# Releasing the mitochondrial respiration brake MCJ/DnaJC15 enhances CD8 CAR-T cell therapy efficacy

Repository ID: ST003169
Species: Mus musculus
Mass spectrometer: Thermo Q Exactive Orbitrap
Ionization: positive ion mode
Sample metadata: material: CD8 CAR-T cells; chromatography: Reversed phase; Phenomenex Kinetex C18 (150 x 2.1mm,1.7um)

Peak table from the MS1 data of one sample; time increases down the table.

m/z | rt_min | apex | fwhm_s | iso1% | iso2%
846.796 | 1.81 | 1.6e5 | 3 | - | -
740.884 | 1.81 | 1.6e5 | 2 | - | -
379.249 | 1.81 | 1.4e5 | 2 | - | -
797.271 | 1.81 | 1.3e5 | 3 | - | -
243.099 | 1.81 | 1.2e5 | 1 | - | -
173.030 | 1.81 | 1.2e5 | 9 | - | -
326.709 | 1.81 | 1.1e5 | 2 | - | -
370.735 | 1.81 | 1.1e5 | 2 | - | -
845.436 | 1.81 | 1.1e5 | 2 | - | -
90.008 | 1.81 | 1.1e5 | 2 | - | -
154.967 | 1.81 | 8.9e4 | 6 | - | -
848.581 | 1.81 | 8.6e4 | 2 | - | -
159.084 | 1.81 | 7.6e4 | 4 | - | -
297.131 | 1.81 | 7.2e4 | 4 | - | -
91.006 | 1.81 | 7.0e4 | 11 | - | -
846.366 | 1.82 | 4.7e5 | 2 | 42 | -
847.652 | 1.82 | 2.1e5 | 3 | 52 | -
790.276 | 1.82 | 2.1e5 | 3 | 75 | -
423.275 | 1.82 | 2.0e5 | 2 | - | -
847.795 | 1.82 | 2.0e5 | 1 | - | -
357.236 | 1.82 | 1.9e5 | 2 | - | -
740.634 | 1.82 | 1.5e5 | 3 | - | -
462.191 | 1.82 | 1.5e5 | 2 | - | -
912.778 | 1.82 | 1.5e5 | 4 | - | -
362.222 | 1.82 | 1.2e5 | 2 | - | -
913.855 | 1.82 | 1.1e5 | 3 | - | -
789.742 | 1.82 | 1.1e5 | 2 | - | -
797.701 | 1.82 | 1.1e5 | 2 | - | -
846.080 | 1.82 | 9.4e4 | 1 | - | -
116.524 | 1.82 | 9.1e4 | 9 | - | -
847.866 | 1.82 | 8.6e4 | 2 | - | -
358.270 | 1.82 | 6.9e4 | 2 | - | -
328.197 | 1.82 | 6.9e4 | 2 | - | -
362.254 | 1.82 | 6.0e4 | 2 | - | -
406.249 | 1.82 | 6.0e4 | 2 | - | -
215.125 | 1.82 | 7.6e5 | 2 | 9 | -
846.509 | 1.82 | 7.2e5 | 2 | 26 | -
790.076 | 1.82 | 3.9e5 | 2 | - | -
253.109 | 1.82 | 2.8e5 | 2 | - | -
847.724 | 1.82 | 2.2e5 | 2 | - | -
459.257 | 1.82 | 2.0e5 | 2 | - | -
790.343 | 1.82 | 2.0e5 | 2 | - | -
254.107 | 1.82 | 1.8e5 | 2 | - | -
193.143 | 1.82 | 1.7e5 | 2 | - | -
332.243 | 1.82 | 1.7e5 | 1 | - | -
445.288 | 1.82 | 1.5e5 | 2 | - | -
740.947 | 1.82 | 1.5e5 | 3 | - | -
180.099 | 1.82 | 1.4e5 | 2 | - | -
911.856 | 1.82 | 1.3e5 | 3 | - | -
158.118 | 1.82 | 1.3e5 | 2 | - | -
101.509 | 1.82 | 1.2e5 | 13 | - | -
489.314 | 1.82 | 1.1e5 | 2 | - | -
913.931 | 1.82 | 1.0e5 | 3 | - | -
797.128 | 1.82 | 9.9e4 | 2 | - | -
171.138 | 1.82 | 9.6e4 | 3 | - | -
414.762 | 1.82 | 9.1e4 | 1 | - | -
453.344 | 1.82 | 8.3e4 | 2 | - | -
549.184 | 1.82 | 7.5e4 | 2 | - | -
467.301 | 1.82 | 7.5e4 | 2 | - | -
797.844 | 1.82 | 6.0e4 | 2 | - | -
437.275 | 1.82 | 5.4e4 | 1 | - | -
188.128 | 1.83 | 1.0e6 | 2 | - | -
847.580 | 1.83 | 3.8e5 | 2 | - | -
149.023 | 1.83 | 3.0e5 | 2 | - | -
195.993 | 1.83 | 2.1e5 | 12 | - | -
912.471 | 1.83 | 1.6e5 | 3 | - | -
84.044 | 1.83 | 1.6e5 | 17 | - | -
740.822 | 1.83 | 1.5e5 | 2 | - | -
100.014 | 1.83 | 1.4e5 | 10 | - | -
911.085 | 1.83 | 1.2e5 | 2 | - | -
153.091 | 1.83 | 1.2e5 | 3 | - | -
515.169 | 1.83 | 1.1e5 | 1 | - | -
555.354 | 1.83 | 1.0e5 | 2 | - | -
239.175 | 1.83 | 9.2e4 | 2 | - | -
213.110 | 1.83 | 8.2e4 | 2 | - | -
223.094 | 1.83 | 7.9e4 | 3 | - | -
490.323 | 1.83 | 7.3e4 | 2 | - | -
238.201 | 1.83 | 6.5e4 | 1 | - | -
403.740 | 1.83 | 6.3e4 | 1 | - | -
135.081 | 1.83 | 4.6e4 | 1 | - | -
100.510 | 1.83 | 9.5e5 | 14 | - | -
180.065 | 1.83 | 2.2e5 | 2 | - | -
912.702 | 1.83 | 1.7e5 | 4 | - | -
119.014 | 1.83 | 1.5e5 | 14 | - | -
528.294 | 1.83 | 1.4e5 | 2 | - | -
740.571 | 1.83 | 1.2e5 | 3 | - | -
99.014 | 1.83 | 1.2e5 | 6 | - | -
167.999 | 1.83 | 9.0e4 | 8 | - | -
511.327 | 1.83 | 7.6e4 | 2 | - | -
295.115 | 1.83 | 7.1e4 | 4 | - | -
211.097 | 1.83 | 6.8e4 | 2 | - | -
151.035 | 1.83 | 6.5e4 | 5 | - | -
741.884 | 1.83 | 6.4e4 | 2 | - | -
616.273 | 1.83 | 6.2e4 | 2 | - | -
213.142 | 1.84 | 3.4e5 | 3 | - | -
244.215 | 1.84 | 3.2e5 | 3 | 27 | -
125.986 | 1.84 | 2.6e5 | 7 | - | -
214.196 | 1.84 | 2.0e5 | 3 | 42 | -
269.172 | 1.84 | 1.4e5 | 2 | - | -
790.410 | 1.84 | 1.3e5 | 3 | - | -
259.151 | 1.84 | 1.3e5 | 2 | - | -
98.014 | 1.84 | 1.2e5 | 21 | - | -
201.190 | 1.84 | 1.1e5 | 2 | - | -
182.190 | 1.84 | 9.9e4 | 2 | - | -
211.169 | 1.84 | 9.8e4 | 2 | - | -
237.170 | 1.84 | 9.8e4 | 2 | - | -
126.972 | 1.84 | 9.1e4 | 6 | - | -
171.099 | 1.84 | 9.0e4 | 3 | - | -
258.131 | 1.84 | 8.9e4 | 2 | - | -
534.349 | 1.84 | 8.5e4 | 2 | - | -
113.096 | 1.84 | 7.9e4 | 3 | - | -
741.695 | 1.84 | 7.5e4 | 3 | - | -
309.131 | 1.84 | 7.2e4 | 2 | - | -
159.969 | 1.84 | 7.0e4 | 10 | - | -
614.258 | 1.84 | 6.5e4 | 4 | - | -
101.011 | 1.84 | 5.3e4 | 2 | - | -
127.075 | 1.84 | 5.0e4 | 5 | - | -
142.991 | 1.84 | 4.9e4 | 6 | - | -
91.505 | 1.84 | 5.8e5 | 14 | - | -
425.215 | 1.84 | 4.8e5 | 65 | - | -
584.284 | 1.84 | 2.2e5 | 4 | 26 | -
167.013 | 1.84 | 2.1e5 | 7 | - | -
218.211 | 1.84 | 1.6e5 | 2 | - | -
174.957 | 1.84 | 1.3e5 | 8 | - | -
119.528 | 1.84 | 1.3e5 | 14 | - | -
90.008 | 1.84 | 1.1e5 | 1 | - | -
163.146 | 1.84 | 9.9e4 | 4 | - | -
570.340 | 1.84 | 9.1e4 | 2 | - | -
95.044 | 1.84 | 8.0e4 | 11 | - | -
351.225 | 1.84 | 7.7e4 | 2 | - | -
596.247 | 1.84 | 6.3e4 | 4 | - | -
78.999 | 1.84 | 5.7e4 | 5 | - | -
125.096 | 1.84 | 4.3e4 | 2 | - | -
544.289 | 1.84 | 1.1e5 | 2 | - | -
267.120 | 1.84 | 8.9e4 | 9 | - | -
452.296 | 1.84 | 7.9e4 | 2 | - | -
92.504 | 1.84 | 7.8e4 | 11 | - | -
346.259 | 1.84 | 7.7e4 | 2 | - | -
430.283 | 1.84 | 7.3e4 | 2 | - | -
281.175 | 1.84 | 7.2e4 | 2 | - | -
599.549 | 1.84 | 6.9e4 | 2 | - | -
178.991 | 1.84 | 6.6e4 | 7 | - | -
408.270 | 1.84 | 6.1e4 | 1 | - | -
319.129 | 1.84 | 3.8e4 | 2 | - | -
194.081 | 1.85 | 9.0e5 | 2 | 9 | -
183.102 | 1.85 | 1.6e5 | 5 | - | -
345.227 | 1.85 | 1.4e5 | 3 | - | -
482.142 | 1.85 | 1.3e5 | 2 | - | -
518.335 | 1.85 | 1.1e5 | 2 | - | -
600.279 | 1.85 | 1.1e5 | 3 | - | -
341.244 | 1.85 | 1.1e5 | 2 | - | -
474.309 | 1.85 | 9.8e4 | 2 | - | -
187.096 | 1.85 | 7.9e4 | 4 | - | -
287.233 | 1.85 | 7.2e4 | 2 | - | -
509.822 | 1.85 | 6.9e4 | 2 | - | -
465.796 | 1.85 | 6.5e4 | 2 | - | -
113.519 | 1.85 | 6.3e4 | 5 | - | -
209.078 | 1.85 | 6.2e4 | 3 | - | -
184.485 | 1.85 | 5.9e4 | 6 | - | -
273.097 | 1.85 | 5.8e4 | 7 | - | -
253.105 | 1.85 | 4.2e4 | 3 | - | -
626.295 | 1.85 | 4.0e4 | 3 | - | -
223.154 | 1.85 | 8.6e5 | 2 | 14 | -
268.212 | 1.85 | 5.6e5 | 2 | 11 | -
363.238 | 1.85 | 3.4e5 | 3 | 21 | -
385.220 | 1.85 | 3.4e5 | 4 | 18 | -
102.536 | 1.85 | 1.9e5 | 10 | - | -
598.263 | 1.85 | 1.5e5 | 5 | 35 | -
257.168 | 1.85 | 1.5e5 | 3 | - | -
582.268 | 1.85 | 1.5e5 | 4 | 31 | -
172.956 | 1.85 | 1.3e5 | 6 | - | -
103.076 | 1.85 | 1.1e5 | 2 | - | -
68.994 | 1.85 | 9.4e4 | 19 | - | -
626.331 | 1.85 | 7.4e4 | 4 | - | -
487.809 | 1.85 | 7.1e4 | 2 | - | -
496.322 | 1.85 | 6.7e4 | 2 | - | -
152.071 | 1.85 | 5.9e4 | 12 | - | -
526.278 | 1.85 | 5.8e4 | 3 | - | -
148.019 | 1.85 | 5.7e4 | 8 | - | -
610.299 | 1.85 | 5.5e4 | 3 | - | -
287.125 | 1.85 | 5.4e4 | 2 | - | -
321.131 | 1.85 | 5.3e4 | 4 | - | -
94.547 | 1.85 | 4.9e4 | 5 | - | -
128.904 | 1.85 | 4.4e4 | 5 | - | -
97.992 | 1.85 | 4.2e4 | 3 | - | -
161.970 | 1.85 | 3.7e4 | 2 | - | -
89.008 | 1.86 | 1.7e5 | 13 | - | -
580.252 | 1.86 | 1.5e5 | 4 | - | -
331.205 | 1.86 | 1.5e5 | 1 | - | -
448.291 | 1.86 | 1.3e5 | 12 | - | -
568.289 | 1.86 | 1.1e5 | 4 | - | -
202.144 | 1.86 | 9.2e4 | 3 | - | -
184.133 | 1.86 | 8.6e4 | 3 | - | -
283.115 | 1.86 | 6.7e4 | 4 | - | -
279.077 | 1.86 | 6.7e4 | 1 | - | -
77.999 | 1.86 | 6.7e4 | 6 | - | -
224.126 | 1.86 | 5.8e4 | 2 | - | -
327.141 | 1.86 | 5.5e4 | 2 | - | -
337.126 | 1.86 | 5.4e4 | 3 | - | -
305.136 | 1.86 | 4.0e4 | 5 | - | -
